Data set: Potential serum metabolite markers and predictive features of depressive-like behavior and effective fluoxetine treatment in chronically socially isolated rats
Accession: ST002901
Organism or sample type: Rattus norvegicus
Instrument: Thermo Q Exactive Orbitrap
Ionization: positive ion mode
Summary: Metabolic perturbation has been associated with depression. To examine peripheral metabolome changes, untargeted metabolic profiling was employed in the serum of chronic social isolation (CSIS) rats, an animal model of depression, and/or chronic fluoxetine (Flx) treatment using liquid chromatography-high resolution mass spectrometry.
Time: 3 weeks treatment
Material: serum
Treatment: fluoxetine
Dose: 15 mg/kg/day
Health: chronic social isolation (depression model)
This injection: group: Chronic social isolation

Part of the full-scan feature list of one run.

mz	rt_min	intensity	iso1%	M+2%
238.0754	3.18	1.6e6	-	-
60.0229	3.18	1.6e6	-	-
239.0891	3.18	1.5e6	-	-
115.0533	3.18	1.4e6	-	-
129.0695	3.18	1.4e6	-	-
154.0228	3.18	1.3e6	-	-
153.0694	3.18	1.1e6	12	-
240.0791	3.18	1.0e6	-	-
141.0098	3.18	9.7e5	-	-
475.1897	3.18	8.7e5	-	-
116.0611	3.18	8.4e5	-	-
166.0489	3.18	6.3e5	-	-
130.0774	3.18	5.6e5	-	-
143.0069	3.18	5.0e5	-	-
476.1929	3.18	4.6e5	-	-
248.0827	3.18	4.5e5	-	-
149.0145	3.18	4.2e5	-	-
152.0615	3.18	3.5e5	-	-
191.0616	3.18	3.2e5	-	-
168.0346	3.18	3.1e5	-	-
207.0465	3.18	3.0e5	-	-
167.0384	3.18	2.4e5	-	-
67.0534	3.18	2.4e5	-	-
116.0571	3.18	2.3e5	-	-
142.0774	3.18	2.3e5	-	-
127.0072	3.18	1.9e5	-	-
89.0375	3.18	1.8e5	-	-
144.0563	3.18	1.8e5	-	-
140.0258	3.23	1.3e6	-	-
154.0773	3.23	1.1e6	-	-
143.0852	3.23	7.2e5	-	-
168.0804	3.23	6.1e5	-	-
144.0930	3.23	6.1e5	-	-
138.9941	3.23	5.0e5	-	-
118.0648	3.23	4.4e5	-	-
237.0909	3.23	4.0e5	-	-
172.0877	3.23	3.6e5	-	-
137.0139	3.23	3.5e5	-	-
182.0363	3.23	2.8e5	-	-
60.2737	3.23	2.1e5	-	-
138.0092	3.23	1.9e5	-	-
127.0533	3.23	1.7e5	-	-
154.0413	3.23	1.7e5	-	-
116.0072	3.23	1.3e5	-	-
587.1725	3.29	8.6e5	-	-
238.1369	3.29	8.3e5	-	-
238.0572	3.29	7.8e5	-	-
238.0684	3.29	7.6e5	-	-
589.1694	3.29	6.9e5	-	-
238.1328	3.29	6.2e5	-	-
238.1489	3.29	5.7e5	-	-
114.0102	3.29	4.1e5	-	-
238.0445	3.29	4.1e5	-	-
719.1914	3.29	3.8e5	-	-
141.0693	3.29	2.7e5	-	-
140.9911	3.29	2.5e5	-	-
61.0396	3.34	1.6e6	-	-
238.0027	3.34	4.2e5	-	-
264.0532	3.34	2.9e5	-	-
67.0416	3.34	2.7e5	-	-
84.0805	3.34	2.6e5	-	-
152.0701	3.39	2.5e5	-	-
148.0752	3.45	8.4e5	-	-
640.4399	3.45	7.3e5	50	-
61.0428	3.45	5.9e5	-	-
227.1019	3.45	4.1e5	-	-
184.0598	3.45	3.5e5	-	-
170.1169	3.45	3.4e5	-	-
375.2084	3.45	3.0e5	-	-
267.1331	3.45	2.4e5	-	-
403.2399	3.45	1.5e5	-	-
114.0910	3.45	1.2e5	-	-
777.5185	3.45	1.2e5	-	-
208.0965	3.45	8.0e4	-	-
284.3301	3.50	1.1e6	-	-
61.0350	3.50	8.1e5	-	-
219.1736	3.50	4.3e5	22	-
122.0687	3.50	2.9e5	-	-
394.1973	3.50	2.5e5	-	-
350.2677	3.50	1.7e5	-	-
101.0788	3.50	1.6e5	-	-
133.1049	3.50	4.5e4	-	-
103.0629	3.55	9.3e5	-	-
74.0962	3.55	3.9e5	-	-
488.0620	3.55	1.7e5	-	-
124.0390	3.55	7.5e4	-	-
430.3751	3.55	7.2e4	-	-
206.0726	3.61	7.5e5	-	-
253.0477	3.61	7.3e5	-	-
121.0281	3.61	5.8e5	-	-
196.0599	3.61	2.3e5	-	-
390.3349	3.61	1.4e5	-	-
471.0359	3.61	1.1e5	-	-
238.0006	3.61	8.6e4	-	-
363.2088	3.66	8.6e5	19	-
139.0499	3.66	5.7e5	-	-
366.3352	3.66	2.0e5	-	-
294.0629	3.66	1.9e5	-	-
123.0851	3.66	1.7e5	-	-
370.3663	3.66	1.2e5	-	-
102.0911	3.66	1.1e5	-	-
164.0701	3.66	1.0e5	-	-
445.2504	3.66	8.1e4	-	-
194.1173	3.66	7.8e4	-	-
144.0651	3.71	4.9e5	-	-
299.1589	3.71	3.6e5	-	-
281.1483	3.71	3.3e5	-	-
342.3353	3.71	3.1e5	-	-
244.0269	3.71	2.6e5	-	-
283.1027	3.71	1.9e5	-	-
88.0755	3.71	1.4e5	-	-
195.1223	3.71	9.5e4	-	-
151.0610	3.77	7.7e5	-	-
150.0546	3.77	4.2e5	-	-
221.1471	3.88	1.6e6	-	-
144.9818	3.88	1.5e6	-	-
77.0375	3.88	7.2e5	-	-
149.0707	3.88	1.7e5	-	-
554.3242	3.88	1.7e5	-	-
147.0913	3.93	1.5e6	-	-
224.1031	3.93	6.9e5	-	-
105.0689	3.93	6.6e5	-	-
257.1120	3.93	5.9e5	-	-
120.0803	3.93	5.6e5	-	-
103.0531	3.93	4.9e5	-	-
220.1024	3.93	4.3e5	-	-
191.0626	3.93	3.8e5	-	-
118.0648	3.93	3.4e5	-	-
121.0878	3.93	2.6e5	-	-
91.9499	3.93	2.1e5	-	-
122.0961	3.93	2.0e5	-	-
90.0363	3.93	1.6e5	-	-
115.0499	3.98	1.3e6	-	-
112.0502	3.98	9.4e5	-	-
90.0547	3.98	8.3e5	-	-
65.0378	3.98	1.1e5	-	-
177.0462	4.04	2.1e5	-	-
83.0674	4.04	8.3e4	-	-
240.0856	4.09	1.4e6	-	-
310.1401	4.09	1.4e6	-	-
60.0229	4.09	9.8e5	-	-
154.0772	4.09	6.9e5	-	-
140.0258	4.09	6.5e5	-	-
129.0696	4.09	6.3e5	-	-
168.0804	4.09	6.0e5	-	-
116.0610	4.09	5.4e5	-	-
153.0691	4.09	5.0e5	-	-
144.0929	4.09	3.2e5	-	-
130.0773	4.09	3.0e5	-	-
181.0525	4.09	2.3e5	-	-
127.0533	4.09	1.6e5	-	-
60.2738	4.09	1.3e5	-	-
154.0415	4.09	9.6e4	-	-
151.0305	4.14	1.3e6	-	-
115.0532	4.14	1.1e6	-	-
141.0098	4.14	1.0e6	-	-
238.0012	4.14	6.8e5	-	-
219.0939	4.14	6.5e5	-	-
83.0577	4.14	5.8e5	-	-
64.0158	4.14	4.0e5	-	-
374.3611	4.14	3.9e5	-	-
138.9942	4.14	3.5e5	-	-
137.0141	4.14	3.0e5	-	-
101.0374	4.14	2.8e5	-	-
142.0229	4.14	2.8e5	-	-
114.0102	4.14	2.5e5	-	-
172.0876	4.14	2.4e5	-	-
143.0070	4.14	1.9e5	-	-
152.0613	4.14	1.8e5	-	-
167.0387	4.14	1.7e5	-	-
67.0536	4.14	1.6e5	-	-
142.0774	4.14	9.4e4	-	-
83.0399	4.14	8.6e4	-	-
330.3355	4.20	1.1e6	-	-
104.1067	4.20	8.7e5	-	-
98.0598	4.20	3.5e5	-	-
449.2452	4.20	2.9e5	-	-
402.3563	4.20	2.8e5	-	-
495.6508	4.20	1.1e5	-	-
517.3290	4.25	1.2e6	-	-
500.3025	4.25	8.4e5	28	-
60.0445	4.25	5.8e5	-	-
390.3561	4.25	4.3e5	26	-
522.2842	4.25	1.5e5	-	-
74.0595	4.25	4.7e4	-	-
230.1747	4.31	1.5e5	-	-
647.3369	4.31	1.4e5	-	-
661.3162	4.31	3.1e4	-	-
150.0546	4.36	6.1e5	7	-
464.2813	4.36	5.0e5	-	-
531.3082	4.36	4.2e5	36	-
482.2920	4.36	2.4e5	-	-
232.1539	4.36	2.3e5	-	-
205.1331	4.36	1.8e5	-	-
146.0597	4.36	1.0e5	-	-
162.0545	4.36	9.9e4	-	-
120.0805	4.36	7.6e4	-	-
132.0805	4.36	6.3e4	-	-
496.2705	4.36	5.8e4	-	-
220.0812	4.36	5.1e4	-	-
